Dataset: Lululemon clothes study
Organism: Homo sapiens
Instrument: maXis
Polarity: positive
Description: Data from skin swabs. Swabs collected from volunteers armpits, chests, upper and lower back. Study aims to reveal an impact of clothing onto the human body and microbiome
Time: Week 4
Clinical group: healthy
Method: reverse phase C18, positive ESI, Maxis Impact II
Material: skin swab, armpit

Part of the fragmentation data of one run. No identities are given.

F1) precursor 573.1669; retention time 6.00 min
573.1744:100.0
451.1386:5.5
521.2138:5.5
381.0986:5.2
331.2420:5.0
516.2744:4.8
125.0958:4.6
207.0201:4.5
233.0942:4.3
537.0912:4.2
551.0963:4.2
242.9004:4.1
500.5051:3.7
213.1130:3.6
356.1514:3.6
382.0728:3.6
448.2205:3.6
553.3239:3.6

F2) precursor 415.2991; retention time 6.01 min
415.3036:100.0
388.3460:15.8
365.1827:14.4
230.9950:13.4
300.0764:13.4
301.1537:13.4
205.8441:11.5
274.1803:10.5
322.7828:10.0
405.1961:10.0
388.0910:9.6
403.1863:9.6
398.2232:9.1
401.1335:9.1
405.0238:9.1
409.1826:9.1
99.0445:8.1
273.0833:7.2

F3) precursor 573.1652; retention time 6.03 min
573.1729:100.0
233.0820:19.1
281.1690:18.0
378.8139:17.4
548.2390:16.3
263.1184:15.7
231.9828:15.2
391.7167:14.6
317.2077:14.1
330.1990:14.1
350.2493:14.1
231.1161:13.5
417.2913:13.5
261.1102:12.4
274.9822:12.4
288.9255:12.4
338.1314:12.4
378.1475:12.4

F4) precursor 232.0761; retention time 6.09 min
105.0347:100.0
209.0623:37.7
215.0232:36.2
179.0026:29.7
210.0713:26.8
175.0080:26.1
218.0751:26.1
212.1402:23.9
107.0628:22.5
163.0761:22.5
149.0118:19.6
197.0122:19.6
216.0330:18.8
106.0288:18.1
132.0433:17.4
105.0121:15.9
163.1015:15.9
232.0797:15.2

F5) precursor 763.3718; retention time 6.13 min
421.2327:100.0
422.2335:22.0
365.1410:12.8
321.1484:11.4
366.1356:9.0
221.0555:5.7
318.1695:4.9
143.1083:4.2
179.1260:4.0
497.6976:4.0

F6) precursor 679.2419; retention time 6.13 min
365.1356:100.0
337.1058:35.9
366.1378:30.9
337.1991:20.7
163.0939:13.2
578.6359:13.2
267.1364:12.5
356.1588:12.2
424.0837:11.5
411.1789:11.2
282.8075:10.5
369.1857:10.5
427.1281:10.2
177.1299:9.8
237.1586:9.8
283.7762:9.8
498.1287:9.8
511.2548:9.8

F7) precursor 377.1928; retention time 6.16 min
297.2458:100.0
221.0908:22.1
257.1125:18.4
83.0868:17.8
233.0727:17.2
370.2154:17.2
341.2471:15.3
211.1318:14.7
298.2453:14.7
169.0294:14.1
281.0985:13.5
313.1733:13.5
359.2093:13.5
360.2026:13.5
377.1873:13.5
350.0775:12.3
368.8908:11.7
374.9859:11.0

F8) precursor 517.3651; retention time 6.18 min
517.3680:100.0
85.1047:30.3
371.1662:23.9
309.1019:22.5
143.1081:21.8
515.1205:21.8
481.0582:21.1
515.3676:21.1
121.0659:20.4
441.2024:19.0
199.0914:18.3
229.0948:18.3
311.2554:18.3
498.9774:17.6
229.9245:16.9
308.1503:16.9
339.1863:16.9
515.7987:16.9

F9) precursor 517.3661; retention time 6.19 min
517.3728:100.0
210.0569:17.4
501.1200:17.0
225.1078:16.2
228.1225:14.5
121.9310:14.0
372.1841:14.0
158.1122:13.6
384.2011:13.6
243.1829:13.2
221.1473:12.8
217.1438:12.3
500.1397:12.3
507.5018:12.3
152.0612:11.9
175.0238:11.9
275.0746:11.5
515.7676:11.5

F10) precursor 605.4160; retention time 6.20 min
603.2958:100.0
85.1012:90.7
518.4622:90.7
287.1847:83.7
353.7089:83.7
309.1968:81.4
335.1205:74.4
549.3538:74.4
590.4224:69.8
189.1865:67.4
323.2051:65.1
542.9684:65.1
189.0441:62.8
291.1129:62.8
124.0512:60.4
603.3951:60.4
211.1320:58.1
262.1215:58.1

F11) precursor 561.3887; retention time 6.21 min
561.3970:100.0
536.6531:18.8
127.1490:14.1
229.1223:14.1
525.3915:13.7
133.0867:13.0
423.7847:12.6
225.1546:12.3
344.2044:12.3
502.2935:11.9
265.1061:11.2
134.0856:10.8
183.0575:10.5
337.0980:10.5
453.1927:10.1
464.2437:10.1
559.2908:10.1
240.1676:9.7

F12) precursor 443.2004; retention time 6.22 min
443.2061:100.0
362.1751:14.7
142.9410:14.3
434.0045:13.6
363.3148:12.8
279.1990:10.6
361.1487:10.6
165.1273:10.2
297.2304:9.8
329.1469:9.8
326.1082:9.4
399.2414:9.4
363.2590:9.1
419.2300:8.7
441.2743:8.3
236.1845:7.9
383.1286:7.9
285.1333:7.6

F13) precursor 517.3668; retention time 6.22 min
517.3706:100.0
490.7517:13.7
133.0854:13.0
407.1992:13.0
247.1556:11.2
174.0847:10.9
227.1642:10.9
175.0951:9.5
249.9058:9.5
507.5156:9.5
173.1217:8.8
357.3289:8.8
479.2089:8.8
229.1434:8.4
275.1574:8.1
288.1712:8.1
424.4163:8.1
450.1285:8.1

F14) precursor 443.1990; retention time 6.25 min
443.2037:100.0
363.3137:71.8
433.1620:29.0
284.1417:25.2
160.9493:22.9
399.0498:22.9
133.0816:20.6
199.1336:20.6
238.0855:19.8
240.9870:19.1
195.1228:18.3
362.2427:18.3
187.0422:17.6
139.1103:16.8
142.9343:16.8
355.2159:16.8
363.2722:16.8
412.8076:16.8

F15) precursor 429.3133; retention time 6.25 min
429.3168:100.0
254.8725:11.6
201.1480:11.0
427.2974:11.0
355.2460:10.7
287.1871:10.4
386.9106:9.9
95.0872:8.4
165.1629:8.4
297.7933:8.1
186.0738:7.8
356.2488:7.5
217.1261:7.2
411.1705:7.2
253.1491:7.0
272.8626:7.0
309.2911:7.0
311.2133:7.0

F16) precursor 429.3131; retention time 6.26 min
429.3185:100.0
188.9673:12.1
367.2747:12.1
117.0893:11.4
309.2772:11.4
427.7289:11.0
331.2147:10.7
405.1637:10.7
161.1515:10.3
355.1521:9.9
427.3007:9.6
355.2483:9.2
411.1805:9.2
398.8868:8.5
413.8522:8.5
215.0301:8.1
143.0058:7.7
370.8710:7.7

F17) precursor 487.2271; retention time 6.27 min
487.2294:100.0
407.2654:18.2
174.1002:10.4
215.1820:10.2
359.2018:10.2
275.8512:9.0
460.2142:9.0
261.1775:8.7
294.1583:8.4
478.2148:8.4
301.1328:7.8
402.1829:7.5
292.8788:7.2
275.1471:6.9
370.2691:6.6
485.2102:6.6
142.9415:6.3
236.0893:6.3

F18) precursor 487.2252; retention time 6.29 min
487.2307:100.0
407.3362:24.2
247.0771:14.9
271.1679:11.4
379.2324:11.4
164.1434:11.0
396.2067:11.0
408.8078:11.0
301.1398:10.3
371.2547:10.3
408.3770:10.3
125.0958:9.3
477.2094:9.3
289.1555:8.5
400.2364:8.5
387.2399:8.2
451.2272:7.8
467.1656:7.8

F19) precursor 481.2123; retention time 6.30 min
481.2124:100.0
426.8276:34.6
225.1532:33.1
419.2743:33.1
479.2979:33.1
396.8650:27.2
233.0789:26.5
243.1704:26.5
419.1807:23.5
277.1725:22.8
461.1376:22.8
227.2059:20.6
359.2057:20.6
401.4285:20.6
223.0972:19.1
227.0559:19.1
375.2426:19.1
465.1302:19.1

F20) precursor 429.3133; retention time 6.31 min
429.3181:100.0
427.3000:12.8
233.1854:5.1
411.1609:5.1
236.1170:4.7
233.9432:4.5
281.0086:4.3
364.3041:4.2
279.9613:4.1
390.0982:4.1
281.1187:3.9
404.7071:3.9
425.9559:3.9
212.8863:3.6
420.0048:3.6
197.9160:3.5
378.9688:3.5
405.1880:3.5

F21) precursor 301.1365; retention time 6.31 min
301.1398:100.0
275.1671:22.3
133.1050:20.1
245.0622:20.1
90.0558:18.0
211.2043:18.0
113.0562:16.6
299.2042:16.6
147.1193:15.8
239.2486:14.4
277.9424:13.0
265.2583:12.2
119.8574:4.3

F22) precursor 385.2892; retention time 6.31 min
385.2919:100.0
190.9518:12.4
200.0651:10.4
383.1957:10.4
383.2737:10.4
136.9206:9.4
345.1470:8.4
199.0073:7.4
373.4106:7.4
349.2287:7.0
352.1525:7.0
278.0818:6.7
301.1433:6.7
312.2157:6.7
281.1054:6.4
292.0957:6.4
253.1936:6.0
309.2388:6.0

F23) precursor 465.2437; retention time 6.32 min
385.2921:100.0
386.2927:44.0
227.1940:14.5
185.1922:13.7
385.4104:13.7
275.1208:12.8
383.1010:12.8
385.3669:12.8
326.1978:12.4
285.0591:12.0
299.1491:12.0
331.1658:12.0
463.3059:12.0
294.2097:11.5
440.1577:11.5
460.1461:11.5
216.9825:10.7
259.2213:10.7

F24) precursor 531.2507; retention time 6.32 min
528.8950:100.0
512.0070:73.2
529.3110:67.9
144.1059:66.1
291.1027:62.5
329.2045:58.9
525.5007:55.4
235.1388:53.6
411.3102:53.6
459.1129:53.6
527.9094:53.6
287.1408:50.0
225.1096:48.2
288.1440:46.4
372.2686:46.4
407.2792:46.4
430.2990:46.4
261.1584:44.6

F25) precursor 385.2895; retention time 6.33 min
385.2935:100.0
369.1627:13.6
333.1368:8.8
357.2461:6.6
359.8443:5.3
266.1707:5.1
340.9019:5.1
91.0530:4.8
172.9488:4.6
311.1992:4.5
346.8216:4.5
115.0940:4.3
223.1361:4.3
311.2806:4.3
191.0291:4.1
243.1924:4.1
295.0235:4.0
344.6849:4.0

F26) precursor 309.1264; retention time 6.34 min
309.1302:100.0
248.1742:22.6
307.2287:20.5
201.0834:17.1
243.8636:14.4
179.1022:13.7
293.0974:13.7
253.1083:12.3
258.8690:11.6
218.8612:10.3
307.1065:8.9

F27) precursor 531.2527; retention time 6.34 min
531.2552:100.0
529.3915:20.4
528.3812:19.2
434.5274:16.1
529.3226:13.7
451.3724:12.5
524.7892:12.2
443.0708:11.8
234.0927:11.4
343.2224:11.4
452.3621:11.4
256.2164:11.0
265.0931:11.0
512.2809:11.0
528.2484:11.0
515.3430:10.6
527.8804:10.6
247.1556:10.2

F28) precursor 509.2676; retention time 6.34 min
429.3165:100.0
509.2734:22.4
430.3252:19.8
482.3004:15.2
177.9952:13.1
489.3542:12.7
507.3746:12.2
161.1290:11.8
361.1942:11.8
438.0715:11.8
498.4936:11.8
506.3633:11.8
339.1577:11.4
407.3318:11.4
455.0515:11.4
287.2018:11.0
293.2440:11.0
429.4364:11.0

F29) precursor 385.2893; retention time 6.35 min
385.2935:100.0
351.1527:8.8
195.1356:8.0
375.2180:7.4
369.1672:7.0
321.2499:6.8
355.2277:6.4
99.1060:6.2
381.9290:5.9
377.2189:5.7
378.2639:4.9
308.2174:4.7
339.2164:4.7
353.2711:4.7
383.2847:4.7
350.8722:4.5
365.2629:4.5
190.9493:4.3

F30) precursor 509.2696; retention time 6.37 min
429.3179:100.0
430.3247:50.4
133.0890:29.3
237.1649:27.6
85.1049:26.0
109.1064:26.0
431.3245:25.2
506.3702:25.2
91.0531:24.4
346.8504:24.4
506.8802:23.6
149.0995:22.8
507.4799:22.8
507.2918:21.9
297.2442:21.1
436.8012:21.1
489.3411:21.1
225.1457:20.3

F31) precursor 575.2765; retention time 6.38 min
575.2813:100.0
455.3372:24.8
573.3453:12.4
506.8382:9.5
279.2321:9.2
571.9299:9.0
263.1188:8.4
348.8456:8.4
572.4189:8.2
101.0564:7.9
195.0742:7.9
221.0970:7.9
361.2508:7.9
455.1914:7.9
557.1342:7.9
245.0685:7.7
295.1396:7.7
435.6779:7.7

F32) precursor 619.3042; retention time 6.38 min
619.3116:100.0
471.3375:12.3
499.3557:11.1
105.0693:9.1
187.0969:7.9
617.4188:7.9
298.2474:7.7
189.1619:7.5
500.3694:7.5
461.8694:7.2
241.0757:7.0
205.1219:6.5
289.9532:6.5
133.0797:6.2
165.0172:6.2
239.0877:6.2
291.1809:6.0
305.1447:6.0

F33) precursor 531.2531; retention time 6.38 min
531.2560:100.0
451.3625:30.6
233.1398:15.3
268.9264:12.7
413.3261:12.7
411.3002:12.3
89.0611:11.9
177.0955:11.6
189.0386:11.6
529.3813:11.6
275.8812:11.2
139.1081:10.8
291.3134:10.8
239.0300:10.1
313.2060:10.1
450.1240:10.1
255.1526:9.7
363.2478:9.7

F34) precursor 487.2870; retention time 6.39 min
407.3409:100.0
485.3452:47.5
419.1075:43.2
297.1582:30.5
177.1114:28.8
245.2026:28.8
479.3481:28.0
330.2098:25.4
463.1157:25.4
433.3449:24.6
339.9685:23.7
360.1955:23.7
407.3839:23.7
187.0832:22.9
300.1834:22.9
275.2035:22.0
377.1529:22.0
127.1512:21.2

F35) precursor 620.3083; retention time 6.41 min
620.3166:100.0
499.3609:51.6
89.0592:38.5
539.3668:35.4
500.3621:26.7
239.0842:24.2
247.2054:24.2
265.0996:23.6
312.0291:21.7
113.0265:21.1
263.1736:21.1
431.2660:21.1
385.2751:19.9
515.3287:19.9
539.4095:19.9
415.7708:19.3
423.1695:18.6
241.7749:18.0

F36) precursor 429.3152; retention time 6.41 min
324.3249:100.0
429.3157:68.3
325.3275:33.9
243.1672:17.2
310.3498:13.6
326.3253:13.1
247.1741:12.2
251.0685:12.2
345.3874:12.2
225.1244:10.9
427.3957:10.4
385.1383:10.0
427.2596:10.0
287.1171:9.5
371.1895:9.5
427.2184:9.5
309.0951:9.1
193.2095:8.6

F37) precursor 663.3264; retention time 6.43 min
663.3358:100.0
543.3861:14.8
544.3973:12.0
661.4371:10.0
239.0878:6.2
265.0994:6.0
499.3517:5.8
347.1180:5.7
559.3755:5.7
333.2093:5.5
366.3329:5.5
455.3315:5.5
623.0350:5.5
518.2762:5.3
559.3314:5.3
151.1196:5.2
159.1204:4.8
337.2200:4.8

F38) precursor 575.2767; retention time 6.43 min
575.2849:100.0
251.1917:19.5
218.9199:17.9
455.3340:17.9
279.1821:16.9
205.1446:16.4
193.0352:15.9
284.9415:15.9
434.5146:15.9
495.3502:15.9
496.4855:15.4
432.1351:14.4
439.1514:14.4
87.0411:13.8
478.3806:13.8
240.1428:13.3
319.2397:13.3
506.8694:13.3

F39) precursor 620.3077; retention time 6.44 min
499.3584:100.0
620.3147:90.5
309.1268:66.3
325.2238:43.1
274.9392:42.1
500.3673:42.1
347.1403:40.0
288.9863:38.9
250.1229:36.8
563.0111:36.8
99.1258:35.8
233.8945:34.7
243.1316:33.7
193.1182:31.6
333.1875:31.6
226.1236:30.5
235.2060:30.5
283.1760:30.5

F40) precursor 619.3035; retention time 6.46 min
619.3093:100.0
499.3592:17.7
617.3790:15.5
617.1089:11.2
265.1123:9.8
500.3723:9.8
121.1011:9.3
617.3969:9.3
516.3555:8.4
297.0482:8.1
131.0679:7.9
443.3009:7.9
610.3351:7.9
377.2184:7.6
585.3666:7.6
310.1920:7.3
382.1388:7.3
587.3342:7.3

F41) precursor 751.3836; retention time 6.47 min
751.3849:100.0
631.4354:24.6
632.4368:13.8
400.8054:11.1
445.0164:10.8
651.4482:10.2
325.1296:9.9
650.4454:9.9
178.1248:9.6
649.0837:9.6
683.3141:9.6
319.8297:9.3
425.1742:9.3
568.9792:8.7
287.2076:8.4
508.0838:8.4
255.2123:8.1
265.1344:8.1

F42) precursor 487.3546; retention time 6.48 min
487.3570:100.0
407.3344:18.8
352.1815:17.4
421.2412:16.1
278.0014:14.7
330.2088:14.7
468.3403:13.8
205.1555:13.0
475.0616:12.5
169.1974:11.6
177.1086:11.2
352.9106:11.2
248.8923:10.7
445.1047:10.7
471.7729:10.7
484.3345:10.7
189.1065:10.3
214.1341:10.3

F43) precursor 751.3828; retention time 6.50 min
751.3815:100.0
631.4333:20.1
749.4439:19.2
722.3584:16.2
632.4507:15.7
749.4093:15.3
293.2125:14.8
676.7658:14.0
239.0787:13.5
274.1698:13.5
331.1869:12.7
209.1512:12.2
313.2222:11.8
613.6990:11.8
283.1485:10.9
292.0032:10.9
376.1471:10.9
603.0695:10.5

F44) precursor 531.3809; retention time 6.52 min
531.3860:100.0
283.1598:9.5
529.3645:8.5
301.1707:6.9
491.3491:6.6
368.9635:5.6
411.3090:4.7
498.9910:4.5
371.2431:4.3
451.3159:4.1
265.1349:3.9
529.0123:3.9
331.1946:3.7
513.5851:3.7
529.3053:3.6
219.1349:3.4
227.0768:3.4
443.2714:3.4

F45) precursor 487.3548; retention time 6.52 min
487.3596:100.0
283.1573:11.9
301.1678:11.0
134.0901:9.2
394.2508:8.5
103.0479:7.1
237.2228:7.1
192.1866:6.9
239.1468:6.9
287.2048:6.9
142.9391:6.6
191.1817:6.6
371.2122:6.4
135.0858:6.2
137.0954:6.2
90.0769:6.0
191.1389:6.0
265.1479:6.0

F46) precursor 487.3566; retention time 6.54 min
487.3615:100.0
485.3462:9.5
283.1564:7.7
271.1642:7.0
307.1581:4.7
358.1604:4.6
407.3307:4.6
89.0609:4.5
471.4706:4.2
141.1517:3.9
236.1594:3.9
262.1758:3.9
121.0659:3.8
125.0600:3.8
133.0863:3.8
111.1079:3.7
168.0262:3.7
293.1853:3.7

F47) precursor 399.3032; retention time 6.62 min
95.0834:100.0
397.2939:94.9
295.0607:87.2
217.0439:82.1
307.1724:82.1
139.0751:76.9
151.1048:71.8
255.2097:69.2
311.8848:64.1
383.1437:64.1
96.8783:61.5
237.2259:56.4
351.2112:56.4
310.8727:46.2
397.3332:46.2
345.2134:43.6
184.8832:41.0
353.8286:38.5

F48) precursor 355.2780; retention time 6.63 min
355.2806:100.0
301.3609:24.5
353.1607:23.9
156.9947:17.0
330.1530:16.5
353.2686:16.5
218.9375:15.4
220.9399:14.9
331.3069:14.4
229.0738:13.8
331.1873:13.8
247.2085:13.3
329.1537:12.8
107.0710:12.2
349.3104:12.2
328.1537:11.2
240.9178:10.1
289.1622:10.1

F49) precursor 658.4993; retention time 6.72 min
339.0984:100.0
642.4907:97.5
303.1404:92.5
433.3112:85.0
223.1447:80.0
355.0169:80.0
387.3063:80.0
379.3679:77.5
380.3459:77.5
131.0724:75.0
133.0876:75.0
164.9582:75.0
545.1139:72.5
270.0637:67.5
641.4882:67.5
239.1529:65.0
354.1319:65.0
213.1186:62.5

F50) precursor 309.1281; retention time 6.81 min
309.1326:100.0
307.2211:46.3
199.0216:20.2
307.1891:18.6
258.8658:16.5
169.1592:16.0
240.8935:14.4
141.0741:13.8
276.8746:13.3
267.0976:12.2
283.0892:11.7
241.8589:9.0
293.2202:6.9
273.1658:3.2

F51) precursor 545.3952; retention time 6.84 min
545.3997:100.0
543.3699:15.7
419.1805:15.3
420.2086:14.9
298.1784:14.6
261.0970:13.8
309.2439:11.9
418.2188:11.9
225.1154:11.5
321.2601:11.1
163.0735:10.3
293.1720:10.3
329.2115:10.3
509.8370:10.3
281.2388:10.0
543.1444:10.0
469.2597:9.6
494.9555:9.6

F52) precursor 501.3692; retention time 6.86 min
501.3746:100.0
333.1319:27.5
283.0276:21.4
233.0691:20.6
481.3280:18.3
136.1035:17.6
239.1493:17.6
280.1637:17.6
337.2628:16.8
421.3227:16.8
421.3513:16.0
305.2097:14.5
461.2346:14.5
375.0043:13.7
377.3062:13.7
499.3234:13.0
433.1154:11.5
350.1362:9.9

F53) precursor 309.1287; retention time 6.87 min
309.1278:100.0
307.2190:28.1
303.1851:17.8
117.0827:15.5
183.1136:13.8
147.0876:12.1
279.1682:11.5
289.2024:11.5
289.1584:9.2
290.1345:9.2
307.1545:9.2
165.1243:8.6

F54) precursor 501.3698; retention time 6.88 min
499.2751:100.0
270.3089:96.9
499.1638:87.5
245.0991:75.0
382.1887:75.0
407.8372:75.0
261.1031:62.5
117.0913:59.4
473.1497:59.4
499.3683:59.4
324.6740:56.3
421.3519:56.3
424.3331:56.3
223.2069:53.2
499.3062:53.2
457.0235:46.9
481.1931:40.6
460.0256:34.4

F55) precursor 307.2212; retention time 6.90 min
307.2236:100.0
209.0825:19.6
222.0604:15.8
150.0273:15.2
290.8921:14.7
200.8546:13.6
159.0200:13.0
285.0760:13.0
265.1837:12.0
285.1735:12.0
116.9300:11.4
265.8879:9.2
305.0820:8.7
305.2474:8.7
289.2708:8.2

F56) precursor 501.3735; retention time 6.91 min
501.3765:100.0
295.2217:12.1
193.1542:11.5
229.0800:11.1
88.0472:10.5
297.2130:9.5
453.7649:8.9
285.1735:8.5
386.2296:8.5
227.1130:8.2
382.1700:8.2
499.3758:8.2
191.1831:7.5
341.2585:7.5
260.1135:7.2
246.8049:6.9
366.0661:5.2
377.2804:4.9

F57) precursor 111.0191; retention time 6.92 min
100.9582:100.0
100.0119:90.7
90.0032:72.1
98.9503:60.4

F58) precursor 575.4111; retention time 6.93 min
575.4149:100.0
183.2054:9.4
540.8585:8.3
367.3051:7.6
262.1083:7.3
292.1192:6.8
573.3541:6.8
355.2796:6.5
195.0295:6.2
272.1590:6.2
340.1773:5.7
291.1669:5.5
510.0077:5.2
413.2041:4.9
506.7209:4.9
515.4867:4.9
316.2716:4.7
235.0897:4.4

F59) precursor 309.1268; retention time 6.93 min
309.1298:100.0
268.1069:22.7
292.9401:20.6
246.8578:19.9
267.0189:18.4
159.0123:17.0
125.9882:14.9
209.0016:13.5
306.1644:13.5
293.0594:12.8
179.1445:12.1
225.1213:11.3
307.2805:11.3
300.0554:9.2
223.0941:8.5

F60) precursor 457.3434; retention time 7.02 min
455.2037:100.0
236.1505:80.0
190.9957:75.5
302.0180:75.5
273.1357:71.1
455.3439:71.1
341.2324:66.6
439.3388:62.2
288.8676:60.0
205.1587:57.8
375.1209:57.8
190.0446:55.5
409.7704:53.3
434.1117:53.3
125.0913:51.1
138.9694:51.1
248.7890:51.1
383.2722:51.1
